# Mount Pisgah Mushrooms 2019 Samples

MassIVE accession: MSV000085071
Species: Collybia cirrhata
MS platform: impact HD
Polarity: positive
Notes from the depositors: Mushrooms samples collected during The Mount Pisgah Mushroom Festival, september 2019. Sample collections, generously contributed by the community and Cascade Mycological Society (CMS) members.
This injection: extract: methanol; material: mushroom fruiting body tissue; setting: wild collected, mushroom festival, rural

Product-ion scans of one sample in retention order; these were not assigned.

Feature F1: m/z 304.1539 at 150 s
72.0487   12
86.0665   10
118.0400   5
120.0552   4
130.0405   18
132.0562   46
142.0415   10
143.0946   5
144.0571   32
145.0618   4
146.0371   25
147.0208   20
159.0698   100
160.0723   12
170.0390   23
171.0437   4
188.0509   70
189.0552   5
205.0780   7
218.0997   8
287.1244   5
302.1743   11

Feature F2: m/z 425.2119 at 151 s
155.0956   8
172.1236   10
236.0549   12
254.0664   16
261.0522   8
262.0358   66
263.0393   14
264.0505   9
279.0641   5
280.0475   100
281.0508   18
318.1129   18
319.0970   74
320.1001   16
336.1239   6
337.1085   18
351.1248   7
390.1734   5
407.2007   37
408.1903   22
409.1902   6
425.2121   67

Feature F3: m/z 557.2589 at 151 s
155.0953   6
172.1237   15
254.0670   10
262.0353   10
280.0474   17
281.0512   4
318.1129   11
319.0971   32
320.1004   7
336.1242   5
337.1091   13
390.1747   5
407.2010   32
408.1914   17
409.1918   4
425.2117   100
426.2157   31
427.2170   4
539.2460   10
540.2455   4
555.2427   4
557.2587   59

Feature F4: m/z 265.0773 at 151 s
69.0014   10
70.0330   6
81.0026   3
84.9987   13
93.0407   3
96.9998   29
99.0159   4
103.0265   15
109.0015   5
115.0120   9
116.0446   27
120.0549   100
121.0584   8
127.0144   7
133.0253   6
139.0158   4
143.0091   3
145.0258   4
157.0278   6
187.0398   8
211.0417   3
262.0353   3

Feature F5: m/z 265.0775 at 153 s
69.0010   14
70.0335   9
84.9985   13
86.0665   7
97.0001   29
103.0259   22
110.0451   14
115.0129   13
116.0442   24
120.0550   100
121.0583   8
127.0131   14
129.0763   6
139.0142   5
148.0270   12
149.0340   11
157.0277   8
188.0869   5
218.1105   6
220.1155   6
246.1091   14
262.0360   8

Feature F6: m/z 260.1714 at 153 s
84.0502   5
84.9985   100
86.0016   4
86.0667   5
93.0405   2
95.0262   2
100.0831   3
103.0260   5
107.0230   2
110.0442   4
111.0539   2
116.0460   3
120.0555   15
129.0773   2
133.0764   2
136.0548   2
144.0777   7
172.1132   19
201.0930   12
202.0981   2
258.1914   7
260.1710   10

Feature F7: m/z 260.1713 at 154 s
71.0530   2
84.0511   3
84.9985   100
86.0018   6
86.0669   5
103.0270   4
110.0439   6
111.0530   4
113.0339   2
117.0634   2
120.0553   4
129.0772   6
139.0514   2
144.0785   10
172.1122   32
173.1153   4
183.1290   3
201.0931   17
211.1290   2
227.1615   2
258.1916   15
260.1702   10

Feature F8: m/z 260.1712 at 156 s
70.0335   1
71.0538   3
84.0498   5
84.9985   100
86.0019   5
86.0661   3
95.0186   1
103.0261   1
110.0432   3
120.0557   4
129.0531   2
129.0780   3
130.0404   2
144.0779   8
145.0820   2
148.0275   3
162.0907   2
172.1121   9
200.0491   1
201.0937   13
258.1920   3
260.1718   14

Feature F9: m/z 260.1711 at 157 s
71.0539   2
84.0505   3
84.9983   100
86.0021   4
113.0326   1
117.0645   2
120.0538   1
129.0538   1
144.0786   8
172.1117   5
188.0879   2
201.0935   13
202.0969   1
220.1158   2
260.1715   11

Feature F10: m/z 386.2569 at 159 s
86.0669   3
112.0487   4
124.0501   3
132.0773   3
152.0483   3
158.0951   2
168.0804   5
169.1125   3
183.1291   18
184.1329   2
211.1263   18
212.1296   3
215.1211   3
223.1280   2
265.1399   2
269.1352   2
273.1679   4
283.1515   5
311.1481   3
327.1809   6
342.2287   4
386.2569   100

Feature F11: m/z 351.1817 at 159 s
84.0511   2
86.0660   2
91.0251   2
95.0313   3
103.0255   2
110.0435   3
120.0546   13
129.0767   2
131.0252   3
143.0491   3
150.0544   13
151.0559   2
158.0746   3
168.0607   2
186.0715   100
187.0745   14
207.0961   2
232.0803   75
233.0840   12
251.1639   2
281.0442   2
306.1575   2

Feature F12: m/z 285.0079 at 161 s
84.0501   4
92.0205   75
93.0230   5
108.0170   100
109.0193   8
110.0400   4
120.0558   6
129.9916   10
131.9900   4
135.0324   4
147.0316   9
155.9889   94
156.9912   5
157.9865   4
161.0815   4
175.1016   8
185.0882   6
203.0997   14
204.1008   4
231.0965   16
249.1084   5
283.1384   11

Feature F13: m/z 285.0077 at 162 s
65.0069   4
86.0663   4
92.0204   64
93.0238   4
108.0172   100
109.0187   7
110.0364   6
120.0553   7
121.0510   4
129.9915   11
135.0310   5
147.0324   11
155.9892   76
156.9918   5
175.1019   11
185.0876   6
203.0998   14
204.1015   4
231.0959   16
232.1003   7
249.1086   12
283.1394   7

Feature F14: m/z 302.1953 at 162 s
69.0368   4
84.0152   3
84.0506   3
86.0666   100
87.0701   6
99.0156   3
102.0633   5
110.0436   5
120.0542   5
123.0917   3
130.0411   3
132.0770   25
133.0794   3
142.0990   6
143.0941   75
144.0785   6
159.0421   3
159.0681   5
171.0932   6
189.1037   12
202.0888   4
216.1060   3

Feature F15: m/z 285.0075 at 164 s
65.0066   4
80.0201   2
84.0511   2
86.0664   3
92.0203   76
93.0220   3
107.0579   2
108.0173   100
109.0197   5
110.0357   6
120.0302   3
120.0550   3
129.0780   3
129.9909   12
130.0407   3
131.0601   3
131.9889   3
155.9888   85
156.9935   6
157.9853   4
188.1081   3
283.1402   5

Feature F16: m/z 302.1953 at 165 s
69.0369   4
70.0341   3
75.0243   2
84.0513   2
86.0667   100
87.0703   3
102.0641   2
110.0435   4
116.0445   2
120.0548   4
129.0782   3
132.0771   26
133.0827   3
142.0992   2
143.0941   66
144.0979   3
145.0265   2
159.0673   3
171.0916   6
189.1032   11
202.0869   2
256.1752   2

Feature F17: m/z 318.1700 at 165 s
69.0373   2
86.0667   44
87.0700   2
100.0467   2
118.0385   3
130.0397   3
132.0564   4
132.0775   5
141.0783   2
144.0572   12
146.0368   34
147.0409   3
156.0557   2
157.1113   7
159.0696   10
160.0735   2
170.0386   5
188.0511   100
189.0542   9
203.1183   2
205.0792   11
259.0921   3

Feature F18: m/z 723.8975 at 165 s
129.0775   4
143.0942   9
169.0770   3
169.1131   3
171.0916   8
187.0882   100
188.0909   10
197.1093   2
201.1074   3
215.1204   3
229.1028   3
229.1390   2
259.0772   3
279.1566   6
300.1424   7
325.2139   6
355.1880   10
401.1971   2
429.1917   5
636.3718   2
664.3998   2
722.3694   3

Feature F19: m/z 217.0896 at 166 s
81.0386   4
83.0187   44
91.0245   6
93.0412   4
95.0568   4
99.0152   9
101.0315   19
105.0418   8
107.0592   5
111.0171   74
112.0220   4
113.0336   20
119.0592   6
120.0544   5
127.0503   25
129.0282   4
137.0353   5
147.0567   4
155.0476   100
156.0506   8
173.0592   50
217.0903   5

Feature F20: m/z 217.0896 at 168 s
83.0187   40
84.0210   2
88.9941   3
91.0246   5
99.0152   13
101.0319   16
105.0438   2
111.0171   69
112.0206   2
113.0332   19
119.0587   2
127.0498   21
129.0308   5
133.0765   2
137.0356   5
151.0900   3
155.0480   100
156.0510   7
173.0596   45
174.0635   2
186.0921   2
217.0902   7

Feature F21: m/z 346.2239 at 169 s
72.0494   8
74.0287   5
86.0665   100
87.0706   5
116.0432   4
120.0533   4
125.0814   5
132.0770   19
142.0987   12
152.0836   6
158.0693   4
169.1126   5
172.1108   5
185.1447   30
187.1241   21
197.1105   5
199.1613   10
215.1216   10
230.1408   4
231.1520   3
233.1331   15
245.1702   3

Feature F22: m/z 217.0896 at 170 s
83.0188   56
87.0160   2
93.0043   2
99.0155   10
101.0318   25
105.0429   3
107.0562   3
111.0170   88
112.0211   4
113.0333   27
114.0378   2
127.0500   22
129.0297   4
137.0357   7
155.0477   100
156.0519   6
157.0502   3
158.1324   3
161.0701   2
173.0601   37
174.0658   2
217.0896   7

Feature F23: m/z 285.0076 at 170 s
65.0060   6
80.0178   2
92.0201   81
93.0249   5
94.9954   17
95.0573   4
108.0172   100
109.0213   5
109.0739   3
110.0335   8
113.0077   6
119.0583   2
120.0294   3
129.9924   10
131.9889   3
137.0723   2
155.9891   83
156.9919   6
157.9849   4
267.1206   10
268.1227   3
283.1392   3

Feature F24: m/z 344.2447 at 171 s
69.0368   2
70.0330   12
72.0491   18
86.0665   100
87.0699   5
95.0314   3
120.0547   2
132.0764   9
183.0888   2
183.1291   10
185.1449   51
186.1479   5
199.1627   4
211.1255   2
213.1418   8
229.1380   26
230.1409   3
231.1532   13
233.1330   2
245.1692   2
342.1913   2
342.2204   2

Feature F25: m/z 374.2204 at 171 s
84.0143   12
86.0666   100
87.0694   7
102.0272   23
110.0437   5
116.0444   21
120.0547   43
129.0773   5
132.0567   9
132.0772   36
143.0941   11
159.0698   13
172.1122   22
197.1096   47
198.1118   6
215.1212   53
216.1250   8
233.1488   9
243.1187   55
244.1207   6
356.2303   6
372.2308   10

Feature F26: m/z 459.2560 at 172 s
86.0665   22
116.0439   7
132.0773   7
136.0516   10
155.0953   6
159.0694   7
172.1121   7
173.1085   13
183.0936   9
183.1292   17
185.1450   11
188.0505   9
197.1099   7
200.1204   27
201.1060   20
211.1270   14
215.1215   9
228.1174   10
229.1015   7
243.1175   8
400.1779   9
459.2552   100

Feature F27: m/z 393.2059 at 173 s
86.0670   53
110.0452   12
120.0549   100
130.0401   16
141.0790   42
155.0950   52
156.0546   17
156.0797   12
166.0650   41
175.0652   22
183.0931   46
190.0674   11
198.0728   19
200.1212   58
201.1064   41
217.0786   12
230.1003   11
232.0785   11
235.0918   24
248.1152   15
336.1326   52
391.1968   10

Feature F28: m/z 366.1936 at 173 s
86.0665   54
103.0271   13
107.0578   12
110.0444   12
120.0545   92
121.0570   12
128.0821   21
129.0763   10
136.0513   17
137.0717   10
144.0581   16
150.0545   97
157.0788   11
166.0650   22
173.0384   11
173.1078   100
207.0948   36
251.0867   12
253.1389   12
260.1485   13
349.1545   17
364.1867   61

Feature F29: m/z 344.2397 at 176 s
72.0491   9
86.0667   29
87.0696   2
95.0205   2
95.0581   1
100.0850   5
109.0373   1
110.0445   1
113.0328   4
132.0764   3
165.0688   1
170.0595   1
172.1123   100
173.1157   8
174.1185   1
185.1451   25
186.1483   2
213.1419   3
231.1548   5
249.1333   1
342.1868   1
342.2189   2

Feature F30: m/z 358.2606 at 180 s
86.0666   33
93.0411   2
95.0212   2
105.0419   2
107.0578   2
109.0373   2
113.0334   9
121.0764   3
125.0349   2
132.0771   2
133.0750   2
139.0880   2
147.0926   2
149.0734   2
167.0857   3
199.1618   14
200.1640   2
233.1365   2
245.1690   3
251.1482   2
356.1644   2
356.2337   100

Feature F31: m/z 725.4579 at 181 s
86.0667   15
155.0588   9
199.1620   37
227.1585   40
228.1582   12
244.1137   100
245.1165   12
256.1509   22
270.1669   28
281.2094   11
326.2322   9
341.2448   17
355.2597   7
369.2409   38
370.2457   8
383.2580   68
384.2604   19
454.3343   26
455.3369   6
482.3297   48
483.3311   15
725.4581   13

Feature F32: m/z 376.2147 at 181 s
70.0328   22
72.0498   5
86.0667   24
120.0547   100
121.0585   6
130.0411   4
132.0550   8
159.0694   11
166.0645   7
170.0385   10
183.1297   15
217.1167   9
219.1313   9
229.1381   40
230.1420   8
231.0957   5
233.1460   7
263.1239   36
264.1298   7
265.1384   5
279.1548   7
376.2147   4

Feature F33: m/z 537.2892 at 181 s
70.0324   11
86.0667   27
116.0446   12
120.0542   20
136.0509   100
137.0556   16
173.1092   9
183.1291   26
197.1095   19
199.0891   13
201.1048   11
211.1273   18
213.1054   21
215.1216   63
227.0860   13
243.1183   27
249.1425   12
295.1526   25
326.1974   9
358.1896   10
423.2527   12
535.2789   13

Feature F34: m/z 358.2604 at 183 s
86.0667   100
87.0705   4
95.0561   3
99.0150   4
109.0374   3
110.0435   3
113.0335   4
119.0603   3
120.0547   5
125.0340   3
132.0760   5
161.0752   4
172.1110   6
175.0932   3
199.1620   49
200.1658   4
202.0885   4
211.9963   3
216.1053   3
227.1594   5
245.1703   12
356.2328   36

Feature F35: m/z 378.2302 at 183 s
70.0334   24
72.0490   24
86.0670   57
110.0444   9
120.0545   100
121.0583   8
132.0564   13
148.0892   8
159.0687   16
160.0715   9
166.0638   12
170.0384   10
185.1456   47
202.0556   8
217.1160   11
218.0642   10
229.1392   46
231.0966   10
249.1083   12
306.0534   9
361.1493   13
363.1689   9

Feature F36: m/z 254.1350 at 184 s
67.9800   1
79.0234   1
81.0387   2
83.0193   1
83.0550   5
94.9952   100
95.9992   5
97.0729   7
101.0683   1
107.0580   4
113.0081   38
114.0113   2
125.0706   5
237.1073   38
238.1106   5

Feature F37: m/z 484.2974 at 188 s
86.0665   1
95.0312   1
110.0444   15
112.0598   2
120.0553   2
151.0890   2
156.0546   17
157.0573   2
159.0686   1
215.1216   2
293.1990   3
312.1801   4
420.2789   2
438.2903   34
439.2924   9
440.3040   6
466.2869   3
467.2841   1
481.2363   3
482.2452   2
482.2767   2
484.2973   100

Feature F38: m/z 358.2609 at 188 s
86.0662   18
93.0414   3
110.0434   4
113.0328   8
119.0610   3
125.0352   4
130.0429   3
145.0786   3
161.0733   4
166.0649   6
172.1128   100
173.1147   10
175.0909   3
184.0779   8
196.9792   4
197.1082   4
199.1633   4
202.0893   9
211.9906   3
243.1528   5
247.0941   4
356.2329   10

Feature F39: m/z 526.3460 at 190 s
86.0660   2
95.0316   13
113.0445   19
154.1109   4
229.1374   2
251.1606   2
267.1554   2
293.1982   4
405.2671   7
421.2630   2
423.2791   100
424.2822   30
425.2833   5
439.2773   3
467.2716   3
480.3393   2
482.3544   94
483.3568   30
484.3616   5
523.2507   6
524.2537   4
526.3452   5

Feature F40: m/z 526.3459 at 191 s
86.0669   1
95.0317   10
113.0446   18
120.0548   2
229.1376   2
293.1978   3
405.2690   7
406.2706   2
421.2624   2
423.2791   100
424.2830   27
425.2857   4
439.2766   3
467.2722   2
480.3403   1
482.3547   96
483.3579   31
484.3591   5
523.2482   6
524.2559   2
524.2839   2
526.3433   3

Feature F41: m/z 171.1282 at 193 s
72.0127   100
73.0177   3
77.0085   2
83.0555   26
89.0420   14
91.0266   2
95.0279   2
100.0826   19
105.0435   2
111.0164   3
115.0285   3
124.0625   3
128.9583   2
156.0704   4
157.0547   2
169.0540   3
171.1271   20

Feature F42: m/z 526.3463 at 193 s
86.0661   1
95.0313   10
113.0443   19
114.0479   1
293.2003   1
405.2683   3
406.2694   1
423.2792   100
424.2827   28
425.2854   4
439.2743   3
467.2697   3
482.3546   85
483.3572   28
484.3602   5
523.2501   4
524.2525   2
526.3488   3

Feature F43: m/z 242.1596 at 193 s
70.0339   8
72.0477   13
91.0251   6
93.0400   6
95.0567   7
105.0422   13
107.0585   6
110.0455   15
119.0581   6
123.0548   8
127.0615   20
128.0638   6
131.0629   6
133.0753   12
139.0249   6
150.0308   6
156.1149   10
182.1341   100
183.1346   8
195.1295   9
207.0815   8
242.1589   33

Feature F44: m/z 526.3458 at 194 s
95.0314   11
113.0443   19
293.1983   1
405.2678   5
406.2713   1
421.2653   1
423.2788   100
424.2822   26
425.2856   4
439.2751   3
464.3423   1
467.2724   2
480.3386   1
482.3542   89
483.3580   27
484.3603   4
523.2499   4
524.2505   2
526.3423   2

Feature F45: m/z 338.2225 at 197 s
93.0413   9
105.0420   11
107.0584   12
110.0438   10
120.0543   14
125.0343   22
131.0609   8
135.0560   10
145.0769   10
149.0719   11
151.0537   13
157.0788   10
159.0936   13
171.0953   8
261.1356   13
279.1440   14
318.1599   11
319.1393   11
321.1666   11
336.1669   19
336.2073   9
338.2231   100

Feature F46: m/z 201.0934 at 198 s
67.0209   9
71.0173   4
77.0075   7
81.0399   11
91.0253   26
93.0409   19
94.0446   3
95.0194   3
95.0566   100
96.0605   5
99.0160   3
105.0180   3
105.0437   2
107.0588   5
109.0376   3
109.0743   22
113.0341   3
117.0455   4
119.0592   15
137.0721   7
184.0915   14
185.0987   8

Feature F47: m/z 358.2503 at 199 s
86.0669   3
93.0411   2
95.0561   3
109.0734   3
113.0330   3
119.0586   2
137.0716   4
140.1200   3
144.1138   2
145.0771   2
146.0945   2
154.1356   3
158.1329   4
170.1335   15
171.1365   2
172.1122   7
182.1348   3
257.1688   2
294.2300   2
338.2596   12
356.2698   100
358.2498   45

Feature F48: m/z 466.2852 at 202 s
95.0310   7
109.0742   7
110.0446   78
112.0599   6
151.0885   4
155.0842   6
156.0545   100
157.0577   6
265.1288   4
277.2016   7
294.1696   5
295.2119   6
404.2838   8
422.2950   82
423.2962   18
424.3092   10
450.2899   8
463.2258   17
463.2725   6
464.2303   9
464.2742   10
466.2868   30

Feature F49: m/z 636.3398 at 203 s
177.0124   14
225.0909   10
268.1525   13
272.1624   12
277.0851   12
293.1972   29
300.1595   14
406.1700   10
431.2008   19
433.1756   32
433.2122   26
435.1927   20
435.2232   20
437.1736   12
437.2087   15
443.1889   10
536.3658   13
595.4398   14
633.3243   39
634.3201   22
634.3738   17
636.3398   100

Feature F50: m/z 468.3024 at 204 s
95.0314   3
109.0742   3
110.0443   37
111.0473   3
112.0598   3
125.0708   1
139.0875   1
155.0845   2
156.0546   39
157.0573   3
277.2031   2
295.2144   1
363.2559   2
404.2851   2
420.2791   3
422.2954   30
423.2969   8
424.3095   4
450.2898   2
465.2412   5
466.2860   8
468.3023   100

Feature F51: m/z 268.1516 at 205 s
69.0379   3
81.0399   5
83.0553   4
91.0235   3
94.9953   100
95.9991   3
97.0728   17
107.0587   3
109.0745   4
113.0078   35
119.0592   3
121.0752   5
123.0556   2
125.0703   10
131.0600   3
135.0552   4
136.0395   4
139.0874   3
145.0781   4
146.0733   2
251.1245   37
252.1276   5

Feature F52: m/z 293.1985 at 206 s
81.0024   4
91.0257   4
93.0411   4
95.0212   10
95.0557   7
105.0426   7
107.0587   4
109.0732   6
110.0434   6
119.0575   4
120.0563   4
121.0408   4
130.0406   11
131.0598   5
132.0564   72
133.0600   10
138.1042   5
151.0891   100
152.0933   7
157.0810   5
177.1084   5
178.0652   5

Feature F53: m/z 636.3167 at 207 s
99.0530   2
109.0736   3
130.0247   2
139.0877   12
151.0892   23
152.0925   2
155.0844   10
162.0005   8
173.0969   5
177.0129   3
177.1065   4
179.0282   20
233.0425   8
275.1877   7
293.1987   100
294.2018   20
295.2090   2
308.0794   24
309.0818   3
369.1964   2
633.3268   2
634.3246   2

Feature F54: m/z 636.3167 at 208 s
109.0742   2
130.0247   3
139.0879   12
151.0890   27
152.0931   3
155.0842   11
162.0000   9
173.0964   5
177.0123   4
177.1068   5
179.0280   20
233.0429   7
257.1760   2
275.1873   7
293.1989   100
294.2021   20
295.2079   3
308.0794   18
309.0831   2
309.1947   2
489.2575   3
618.3045   2

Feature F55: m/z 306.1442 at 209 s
94.9959   2
147.0434   42
148.0484   6
149.0842   7
161.0600   3
175.0412   12
175.0659   16
189.0572   4
215.1118   4
217.1278   15
225.0988   4
243.1086   100
244.1111   10
245.1242   12
246.1283   2
261.1202   4
271.1063   8
288.1332   4
289.1170   33
290.1198   4
292.2149   6
304.2155   5

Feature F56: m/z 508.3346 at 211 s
86.0659   4
95.0316   20
113.0439   25
120.0548   4
175.0914   3
248.1489   5
251.1106   5
265.1395   5
351.1700   4
403.2520   4
405.2682   100
406.2704   30
407.2795   12
421.2651   5
464.3434   80
465.3461   27
466.3570   12
489.2502   7
491.2534   4
505.2391   22
506.2415   9
506.2782   8

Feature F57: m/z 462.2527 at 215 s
130.0254   4
133.0775   3
134.0078   3
136.0367   7
137.0222   11
145.0774   3
148.0890   4
150.0539   12
168.0541   4
198.1674   18
244.1748   7
266.1235   3
277.2023   3
285.1732   5
293.1995   5
311.2330   3
315.2338   4
396.2663   8
442.2737   8
460.2339   3
460.3031   8
462.2531   100

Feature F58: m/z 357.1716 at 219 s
84.0145   59
94.9952   27
95.0563   7
102.0275   7
112.0231   9
113.0074   24
130.0250   100
131.0284   9
139.0880   8
139.9926   11
212.0948   10
222.1380   7
223.1262   6
240.0900   7
251.1349   7
252.1288   7
265.1315   27
279.1293   6
279.1589   8
338.2584   11
345.2425   14
352.2235   13

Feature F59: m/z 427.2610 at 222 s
72.0492   9
94.9950   19
95.0574   3
97.0726   3
111.0524   3
112.0242   9
113.0076   17
118.0591   9
119.0595   4
133.0767   4
151.0887   5
294.1551   3
312.1695   16
313.1742   4
371.2250   4
382.2519   6
384.2594   4
389.2336   3
408.2651   5
425.2453   11
425.2854   4
427.2605   100

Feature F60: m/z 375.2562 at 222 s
86.0676   6
93.0418   4
95.0565   4
97.0354   3
105.0408   4
110.0448   3
119.0616   3
120.0534   4
137.0719   6
148.0895   100
149.0917   10
172.1102   6
174.1280   4
201.1130   4
290.1959   4
329.2476   15
330.2517   6
356.2718   10
373.1523   4
373.1936   9
373.2699   10
375.2566   87

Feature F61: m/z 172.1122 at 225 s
91.0235   6
100.0839   45
128.0360   8
128.1174   6
129.0464   9
130.0408   5
143.0614   8
156.0708   8
172.1122   100

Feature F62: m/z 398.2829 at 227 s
70.0335   2
95.0571   2
107.0581   1
109.0749   2
137.0711   1
139.0872   2
143.0642   1
151.0894   1
154.1358   3
155.0859   1
182.1338   100
183.1377   14
184.0556   1
184.1470   2
195.0826   2
224.1518   1
242.1627   2
293.1990   2
380.2709   2
396.2350   1
396.2662   1
398.2831   76

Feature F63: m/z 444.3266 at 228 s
86.0665   100
87.0703   8
93.0407   7
97.0720   5
107.0588   7
109.0746   6
119.0590   6
121.0762   6
125.0706   7
132.0771   75
133.0786   9
135.0929   5
147.0931   6
151.0898   5
161.1100   5
226.1277   5
277.2022   15
295.2141   11
311.2367   4
312.1690   5
410.2840   7
428.2939   7
